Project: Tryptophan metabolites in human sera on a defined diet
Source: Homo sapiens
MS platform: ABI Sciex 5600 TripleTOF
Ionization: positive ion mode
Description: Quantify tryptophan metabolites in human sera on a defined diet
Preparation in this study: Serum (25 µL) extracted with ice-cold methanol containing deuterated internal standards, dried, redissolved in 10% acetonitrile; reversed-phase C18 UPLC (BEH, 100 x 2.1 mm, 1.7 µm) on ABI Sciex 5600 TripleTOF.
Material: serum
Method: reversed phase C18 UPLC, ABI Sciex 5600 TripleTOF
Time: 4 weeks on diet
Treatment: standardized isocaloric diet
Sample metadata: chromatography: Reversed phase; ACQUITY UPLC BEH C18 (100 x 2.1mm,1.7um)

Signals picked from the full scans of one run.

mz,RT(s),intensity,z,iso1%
199.191,810,3.9e2,-,-
385.355,810,3.6e2,-,-
399.817,810,3.5e2,-,-
385.811,810,3.4e2,-,-
421.833,810,3.4e2,-,-
384.366,810,2.9e2,-,-
251.228,810,2.8e2,-,-
447.327,810,2.5e2,-,-
327.252,810,2.5e2,-,-
337.205,810,2.2e2,-,-
361.281,810,2.0e2,-,-
255.261,810,1.8e2,-,-
220.205,810,1.2e2,-,-
349.279,810,1.0e2,-,-
139.124,810,9.2e1,-,-
273.140,812,8.1e2,-,-
375.334,812,6.6e2,-,-
344.356,812,6.5e2,-,-
373.318,812,6.4e2,-,-
366.275,812,5.9e2,2,32
366.341,812,5.0e2,-,-
251.192,812,4.9e2,-,-
367.253,812,4.7e2,-,-
367.343,812,4.4e2,-,-
370.221,812,3.4e2,-,-
326.343,812,3.4e2,-,-
211.133,812,3.0e2,-,-
196.190,812,2.8e2,-,-
338.379,812,2.0e2,-,-
349.229,812,1.8e2,-,-
293.208,812,1.8e2,-,-
433.421,812,1.6e2,-,-
347.268,812,1.5e2,-,-
291.227,812,1.5e2,-,-
275.231,814,6.0e2,-,-
279.413,814,3.6e2,-,-
52.021,814,3.6e2,-,-
149.146,814,3.3e2,-,-
227.225,814,3.2e2,-,-
179.198,814,3.0e2,-,-
165.180,814,3.0e2,-,-
198.206,814,2.7e2,-,-
184.188,814,2.6e2,-,-
311.259,814,2.4e2,-,-
170.171,814,2.0e2,-,-
283.299,814,1.7e2,-,-
224.225,814,1.4e2,-,-
91.062,814,1.3e2,-,-
123.127,814,1.2e2,-,-
104.115,814,1.2e2,-,-
121.111,814,1.1e2,-,-
364.326,817,7.7e2,-,-
342.339,817,7.3e2,-,-
378.305,817,4.7e2,-,-
460.350,817,4.4e2,-,-
415.358,817,4.3e2,-,-
333.243,817,3.4e2,-,-
442.350,817,2.9e2,-,-
435.405,817,2.8e2,-,-
499.397,817,2.3e2,-,-
467.429,817,2.2e2,-,-
344.261,817,2.1e2,-,-
175.165,817,2.0e2,-,-
136.125,817,1.6e2,-,-
142.136,817,1.2e2,-,-
165.143,817,1.2e2,-,-
359.343,817,1.1e2,-,-
217.218,817,9.2e1,-,-
269.242,819,7.2e2,-,-
380.322,819,5.3e2,-,-
461.380,819,4.9e2,1,26
211.192,819,3.5e2,-,-
365.237,819,3.3e2,-,-
193.178,819,2.9e2,-,-
338.303,819,2.7e2,-,-
479.701,819,2.7e2,-,-
207.195,819,2.5e2,-,-
354.264,819,1.7e2,-,-
407.326,819,1.7e2,-,-
349.326,819,1.4e2,-,-
123.109,819,1.0e2,-,-
494.891,821,6.4e2,-,-
480.364,821,5.8e2,-,-
469.893,821,5.0e2,-,-
491.909,821,5.0e2,2,51
339.290,821,4.2e2,-,-
197.174,821,3.7e2,-,-
371.363,821,2.0e2,-,-
314.306,821,1.6e2,-,-
341.131,821,1.2e2,-,-
200.186,823,6.2e2,1,21
447.875,823,3.7e2,-,-
425.861,823,3.5e2,-,-
408.356,823,3.0e2,-,-
179.161,823,2.9e2,-,-
299.253,823,2.8e2,-,-
368.227,823,2.6e2,-,-
183.156,823,2.5e2,-,-
244.218,823,2.3e2,-,-
238.243,823,1.5e2,-,-
